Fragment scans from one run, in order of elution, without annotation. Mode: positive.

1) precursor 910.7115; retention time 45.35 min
mz	650.640	649.681	648.551	283.107	651.656	628.649	285.063	892.562	627.574	626.527	790.597	647.695	284.068	791.639	852.778	464.427	893.843	803.697	700.665	514.253	198.969	575.679	286.048	340.313	610.308	825.452	850.941	521.245	826.697	666.720	668.799	441.396	547.666	368.424	369.281	741.690
RelativeIntensity	100	47	47	24	18	17	15	13	11	8	8	8	7	7	5	5	4	4	4	3	3	3	3	3	3	3	3	3	3	3	3	3	2	2	2	2

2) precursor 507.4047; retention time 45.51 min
mz	489.510	447.398	471.488	490.377	409.444	451.390	335.228	463.363	498.327	328.403	449.675	461.424	441.466	392.685	389.465	331.368	431.519	151.137	292.266	459.527	307.346	247.199	243.136	416.461	271.085	479.669	367.383	381.358	488.487	309.350	235.002	362.369	257.273	195.137	111.070	468.680
RelativeIntensity	100	20	14	11	11	9	6	6	6	6	5	4	3	3	3	3	3	3	2	2	2	2	2	2	2	2	2	2	2	2	2	2	2	2	2	2

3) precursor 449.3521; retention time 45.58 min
mz	141.081	290.204	142.086	291.183	309.245	308.215	85.057	289.196	99.039	143.112	86.038	100.039	307.248	149.062	150.974	150.063	83.048	287.901	101.104	168.026	393.109	166.985	123.045
RelativeIntensity	100	87	79	74	53	49	37	34	26	20	17	15	10	6	4	3	3	3	3	2	2	2	2

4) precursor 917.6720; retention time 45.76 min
mz	470.384	471.367	469.352
RelativeIntensity	100	60	56

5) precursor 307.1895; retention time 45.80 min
mz	148.977	166.993	289.190	141.061	99.019	71.084	57.044	290.243	178.915	191.090	265.236
RelativeIntensity	100	32	23	20	9	9	2	2	1	1	1

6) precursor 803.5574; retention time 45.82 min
mz	219.174	220.177	184.073	221.181	185.077	115.971	207.179	366.102	147.952	328.806	525.568	110.142
RelativeIntensity	100	78	30	17	3	2	1	1	1	1	1	1

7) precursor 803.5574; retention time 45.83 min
mz	219.133	220.116	786.475	221.108	730.600	203.147	785.312	204.157	673.890	729.776	505.192	562.355	560.736	205.114	728.940	184.004	784.171	504.041	618.428	561.476	674.703	617.283
RelativeIntensity	100	82	36	19	8	8	6	4	3	2	2	2	2	2	1	1	1	1	1	1	1	1

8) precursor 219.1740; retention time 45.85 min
mz	203.117	177.035	145.182	162.113	121.050	160.011	175.066	95.029	108.963
RelativeIntensity	100	43	36	32	26	24	8	5	3

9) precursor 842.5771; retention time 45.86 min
mz	741.593	824.833	500.556	723.728	782.972	724.441	657.757	518.654	784.679	487.342	702.628	757.698	622.379	359.428	688.885	783.659	438.173	700.495	730.951	662.650	755.719	836.069	806.674	314.268	680.744	769.547	463.487	540.410	526.397	565.367	827.799	807.733	643.644	582.602	558.427	627.791
RelativeIntensity	100	77	76	72	64	51	42	38	35	34	31	25	21	21	20	19	19	19	17	17	17	16	16	15	15	14	14	12	12	12	11	10	9	8	8	8

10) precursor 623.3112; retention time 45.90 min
mz	606.266	267.157	321.946	605.593	249.176	567.317	604.610	511.388	565.573	563.549	564.766	371.069	566.575	493.392	297.045	603.472	137.031	339.127	361.303	588.552	524.817	432.967	421.352	179.153
RelativeIntensity	100	75	52	28	8	8	7	4	3	3	2	2	2	1	1	1	1	1	1	1	1	1	1	1

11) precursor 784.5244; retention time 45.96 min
mz	184.073	219.174	313.273	599.503	220.177	146.982	207.997	203.142	601.506	541.482	260.165	261.166	347.181	185.077	339.287	600.494	228.203	445.231	95.085	204.147	665.476	695.656	239.237	133.100	107.084	440.251	725.501	157.101	560.748	204.196	326.277	283.152	442.532	369.108
RelativeIntensity	100	20	12	11	9	8	6	4	4	3	3	3	3	3	3	2	2	2	2	2	2	2	2	2	2	2	1	1	1	1	1	1	1	1

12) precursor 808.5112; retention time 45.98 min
mz	808.514	370.174	589.344	371.177	152.007	588.341	219.174	241.156	590.347	220.178	242.160	372.179	153.011
RelativeIntensity	100	62	46	44	28	19	16	15	9	8	8	5	2

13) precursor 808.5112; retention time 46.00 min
mz	589.375	370.151	588.377	371.143	590.351	723.586	241.068	372.137	242.064	749.602
RelativeIntensity	100	48	40	36	22	9	8	4	4	2

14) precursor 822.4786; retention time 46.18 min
mz	623.689	604.405	734.540	804.666	763.666	484.338	724.780	459.442	483.325	637.557	184.003	766.601	460.371	681.563	805.496	518.490	434.270	412.381	786.653	510.330	509.388	677.454	694.195	639.495	761.541	525.184	744.396	700.528	433.193	735.443	702.684	678.617	778.111	704.241	549.692	652.764
RelativeIntensity	100	95	77	69	62	61	48	41	41	39	35	34	32	27	21	20	20	19	19	17	16	14	14	14	14	13	13	13	13	11	11	11	11	11	10	10

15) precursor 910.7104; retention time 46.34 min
mz	650.604	823.594	700.588	651.624	851.818	649.599	711.641	549.528	689.835	283.008	836.700	722.757	527.248	474.208	290.134	864.535	854.731	847.435	317.164	795.320	876.253	756.510	735.779	648.571	626.673	369.288	707.838	478.438	632.613	792.447	476.466	852.642	543.472	518.290	309.268	473.164
RelativeIntensity	100	70	55	35	29	28	25	23	19	18	18	17	16	15	15	15	14	14	14	14	14	13	12	11	11	10	10	10	9	9	9	9	8	8	8	8

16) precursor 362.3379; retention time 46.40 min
mz	345.297	344.108	307.172	123.028	334.215	206.220	121.088	321.291	176.211	243.054	194.140	255.720	320.381	203.192	284.301	107.050	81.096	326.375	151.039	133.048	172.113	285.321	227.213	224.248	232.122	229.025	191.167	270.252	286.351	304.205	112.931	213.075	131.928	193.135	197.237	298.678
RelativeIntensity	100	69	46	44	31	22	21	20	20	19	17	16	15	15	13	13	13	13	12	12	10	10	10	10	10	8	8	7	6	6	6	6	5	5	4	4

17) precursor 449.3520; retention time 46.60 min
mz	290.152	291.136	141.037	142.043	289.141	85.043	309.194	99.033	308.216	143.063	100.041	86.065	431.447	148.943	307.216	149.999	150.982	167.088	169.188	101.109	391.440	413.452	287.309	168.048	393.023	433.044	83.119	195.081
RelativeIntensity	100	96	87	64	45	29	26	20	19	15	13	12	11	8	6	6	3	3	2	2	2	2	2	2	1	1	1	1

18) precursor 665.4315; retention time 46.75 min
mz	647.494	609.380	591.439	648.131	553.344	541.600	610.197
RelativeIntensity	100	36	13	4	3	1	1

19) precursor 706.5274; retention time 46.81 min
mz	184.073	185.077	186.077	124.999
RelativeIntensity	100	23	11	2

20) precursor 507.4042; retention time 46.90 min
mz	489.500	490.513	471.558	451.282	447.362	450.325	377.316	448.390	461.670	435.394	433.367	498.658	453.485	235.183	271.129	462.470	409.273	285.171	353.393	225.170	161.027	303.351	253.072	419.376	255.015	457.695	351.424	470.520	429.233	335.303	179.042	234.190	237.092	125.097	223.139	283.354
RelativeIntensity	100	23	19	15	14	13	10	9	8	7	6	6	5	4	4	4	4	4	4	4	4	3	3	3	3	3	3	3	3	3	3	2	2	2	2	2

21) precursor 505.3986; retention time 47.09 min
mz	487.469	407.412	421.463	445.744	477.434	395.983	169.196	463.417	488.528	447.422	448.535	428.408	497.057	429.436	97.085	431.466	179.121	489.142	474.552	460.231	364.431	375.353	409.329	420.796	459.445	271.251	333.345	111.115	435.395	225.071	347.349	322.041	283.174	383.764	154.994	419.266
RelativeIntensity	100	11	9	6	6	6	6	5	5	5	5	5	5	4	4	4	4	4	4	3	3	3	3	3	3	3	3	3	3	2	2	2	2	2	2	2

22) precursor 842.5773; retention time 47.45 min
mz	768.560	741.442	657.776	824.533	784.679	184.095	767.592	783.685	701.647	729.012	578.342	825.167	463.193	668.683	746.193	769.357	688.688	750.926	526.465	644.449	699.637	259.912	464.368	345.270	264.182	738.552	238.222	799.742	800.645	546.389	366.390	527.454	693.406	755.680	658.411	503.343
RelativeIntensity	100	29	27	27	21	15	15	13	12	11	11	10	8	7	7	6	6	6	6	5	5	5	5	5	5	5	5	5	5	4	4	4	4	4	4	4

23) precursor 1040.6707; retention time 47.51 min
mz	1022.760	536.560	860.645	518.688	698.742	878.709	554.712	838.846	611.778	747.625	561.418	969.169	282.288	499.474	743.737	646.769	980.907	844.554	955.773	970.170	824.821	853.383	660.619	656.428	768.247	950.597	373.318	936.095
RelativeIntensity	100	25	18	5	5	4	4	4	3	3	2	2	2	2	2	2	2	2	2	2	1	1	1	1	1	1	1	1

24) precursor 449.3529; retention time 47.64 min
mz	290.183	291.157	141.028	142.057	289.179	309.205	308.188	148.957	431.502	149.943	99.106	143.137	100.133	150.973	86.103	307.160	167.075	288.173	168.043	337.309	169.048	83.117	393.317	391.471	389.336	179.164	211.141	165.178	361.406	383.439	155.035	405.435	379.435	101.126	407.343
RelativeIntensity	100	98	82	58	39	38	29	24	22	19	17	15	12	12	11	9	8	6	5	4	4	4	3	3	2	2	2	2	2	2	1	1	1	1	1

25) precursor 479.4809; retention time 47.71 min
mz	407.448	389.422	425.434	461.473	151.083	125.091	109.060	111.108	193.146	123.052	137.030	139.134	179.142	191.156	405.485	165.114	371.411	153.119	207.233	462.425	319.374	325.398	253.179	167.187	281.199	249.297	434.494	265.314	323.397	291.269	337.192	211.231	263.295	295.314	305.295	195.140
RelativeIntensity	100	97	33	30	15	14	12	11	11	11	10	8	8	7	7	7	6	6	6	6	5	5	5	4	4	4	4	4	4	4	3	3	3	3	3	3

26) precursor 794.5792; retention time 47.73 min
mz	609.688	183.979	464.373	735.576	438.248	776.791	653.722	736.524	437.389	463.316	626.592	387.314	611.564	516.391	623.712	386.189	652.902	777.584	339.311	645.928	692.565	668.843	775.819	732.855	712.552	461.264	465.281	696.822	721.895	406.477	737.325	759.324	453.482	450.428	644.670	763.237
RelativeIntensity	100	71	58	37	36	33	32	25	20	18	17	16	15	13	13	12	11	11	10	10	9	9	9	8	8	8	8	8	8	8	7	7	7	7	7	6

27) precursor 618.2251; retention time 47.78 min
mz	600.740	599.674	559.572	601.546	333.190	583.498	478.020	562.800	334.380	572.645	516.448	560.712	543.744	586.832	377.429	582.070	529.542	490.567	337.393	588.557	545.544	563.635	546.812	582.781	479.446	304.380	340.156	576.621	369.287	330.373	349.271	185.189	447.396	431.712	457.289	180.212
RelativeIntensity	100	98	37	28	15	15	14	14	12	11	11	10	9	9	8	8	8	7	7	7	7	6	6	6	6	6	6	6	6	6	5	5	5	5	5	5

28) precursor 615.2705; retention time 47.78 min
mz	598.105	239.137	328.288	327.362	342.002	240.139	241.213	339.940	596.637	340.978	359.310	598.737	358.349	221.246	269.245	595.743	502.815	469.560	580.469	363.191	254.296	516.287	270.207	579.656
RelativeIntensity	100	33	23	18	15	8	8	7	7	7	5	4	3	3	2	2	2	1	1	1	1	1	1	1

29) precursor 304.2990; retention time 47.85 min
mz	287.200	286.256	294.771	216.941	248.193	275.858	209.092	161.041	132.891	269.060	215.017	228.102	68.057	97.059	243.263	139.069	262.198	259.117	258.222	164.882	114.960	231.206	171.043	141.183	169.122	264.868	241.119	193.949	263.258
RelativeIntensity	100	94	37	33	18	17	16	15	14	14	13	12	12	11	11	11	10	9	8	7	7	6	6	6	6	5	5	5	3

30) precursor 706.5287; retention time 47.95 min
mz	183.961	184.970	185.941	688.645	448.353	646.588	470.489
RelativeIntensity	100	20	11	4	2	1	1

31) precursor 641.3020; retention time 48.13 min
mz	623.382	585.502	624.540	353.382	354.423	469.453	583.660	355.404	529.551	596.674	483.436	597.604	543.532	342.354	567.331	357.378	157.119	267.195	486.534	145.003	604.689	517.537	508.704	633.767	578.794	284.245	159.131	242.098	581.435	540.701	283.277	579.744	565.664	455.540	495.463	185.186
RelativeIntensity	100	92	54	39	36	29	24	24	17	17	15	13	12	12	12	11	11	11	11	10	10	10	9	9	9	9	8	8	8	8	8	7	7	7	7	7

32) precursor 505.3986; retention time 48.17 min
mz	487.546	488.464	497.336	445.471	322.319	389.469	417.679	431.761	429.390	469.650	393.680	353.406	486.576	463.476	460.501	165.140	163.055	231.195	222.110	136.986	279.194	473.470	267.320	449.429	363.387	475.552	470.295	446.545	219.223	153.195	221.185	428.508	477.450	205.088	379.434	361.423
RelativeIntensity	100	34	22	11	10	10	10	7	6	6	6	6	6	5	5	5	5	5	4	4	4	4	4	4	4	4	3	3	3	3	3	3	3	3	2	2

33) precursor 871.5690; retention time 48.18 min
mz	283.018	611.542	184.073	589.513	313.250	505.236	261.037	369.277	269.225	343.262	295.242	287.236	411.912	780.940	615.487	753.130	582.383	672.110	153.982	283.071	283.090
RelativeIntensity	100	61	27	17	15	15	13	11	11	9	9	7	6	6	6	5	5	5	5	5	4

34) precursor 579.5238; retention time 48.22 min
mz	265.214	266.209	239.172	240.166	322.268	321.265	504.542	247.244	248.237	267.145	561.474	135.040	151.039	149.005	323.316	165.089	137.077	123.023	505.528	163.069	136.008	522.571	222.179	166.072	120.997	241.174	177.114	221.257	152.053	295.269	562.649	296.249	503.897	304.270	238.161	138.063
RelativeIntensity	100	99	52	44	42	25	23	20	19	14	13	11	11	11	10	9	8	8	7	7	7	7	6	6	6	6	5	5	5	5	4	4	4	4	4	4

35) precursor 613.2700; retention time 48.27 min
mz	596.139	239.182	339.985	327.359	594.588	269.199	270.290	307.377	341.357	290.350	203.175	271.324	281.263	356.119	296.298	555.543	593.867	264.206	145.131	171.013	287.355	221.245	358.319	202.147	549.470	165.141	199.205	355.208	185.123	137.084	289.204	508.620	535.484	213.177	357.113	379.294
RelativeIntensity	100	54	27	12	8	5	4	3	3	3	3	3	3	2	2	2	2	2	2	2	2	2	2	2	1	1	1	1	1	1	1	1	1	1	1	1

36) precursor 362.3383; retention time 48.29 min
mz	203.212	326.404	149.002	307.148	246.173	270.112	240.176	282.140	317.380	287.048	147.082	109.029	165.083	316.385	233.155	266.206	286.180	335.314	235.160	284.299	276.233	95.015
RelativeIntensity	100	84	81	71	59	53	46	45	42	34	33	31	24	23	21	18	17	16	14	13	13	10

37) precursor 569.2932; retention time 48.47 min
mz	457.169	401.106	513.231	345.043
RelativeIntensity	100	17	14	1

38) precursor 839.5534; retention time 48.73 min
mz	821.735	654.604	184.048	795.529	627.723	822.731	483.410	653.724	655.714	628.889	765.578	823.411	545.533	656.731	475.408	515.982	737.614	779.605	680.660	522.372	659.563	809.867	804.720	526.413	754.862	727.462	556.150	501.321	555.474	467.438	753.613	419.457	633.246	478.432	205.914	646.320
RelativeIntensity	100	59	14	14	12	11	10	9	8	8	8	7	7	7	7	7	6	6	6	6	6	6	6	6	5	5	5	5	5	5	4	4	4	4	4	4

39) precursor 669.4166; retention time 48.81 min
mz	611.554	651.613	652.516	650.818	624.692	545.648	337.419	364.404	482.436	441.367	510.178	340.025	585.798	544.552	543.723	297.003	494.498	587.768	395.832	563.014	354.412	308.338	577.608	593.636	649.797	387.158	571.514	437.253	626.581	523.594	608.755	609.463	633.274	498.010	266.252	251.194
RelativeIntensity	100	72	28	18	17	16	12	12	12	12	12	10	10	9	9	9	8	8	8	8	7	7	7	7	7	6	6	6	6	6	6	6	6	6	6	5

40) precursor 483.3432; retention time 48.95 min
mz	465.460	329.171	343.131	466.438	464.481	411.438	183.112	330.180	474.554	423.307	323.353	253.280	344.251	437.424	409.263	447.471	268.190	170.944	267.290	272.228	438.449	244.165	216.215	410.220	371.390	454.542
RelativeIntensity	100	17	13	10	8	5	5	4	3	3	3	2	2	2	2	2	2	1	1	1	1	1	1	1	1	1

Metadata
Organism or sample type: Homo sapiens
Mass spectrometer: LTQ Orbitrap Velos
Preparation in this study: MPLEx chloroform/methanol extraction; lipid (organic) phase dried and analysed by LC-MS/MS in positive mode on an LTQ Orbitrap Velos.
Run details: time: 18 hours; treatment: mock infection; method: lipidomics, positive mode; material: Calu-3 2B4 cells
Data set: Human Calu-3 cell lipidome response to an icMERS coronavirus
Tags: omics, lipidomics, MERS-CoV, CoronaMassKB
MassIVE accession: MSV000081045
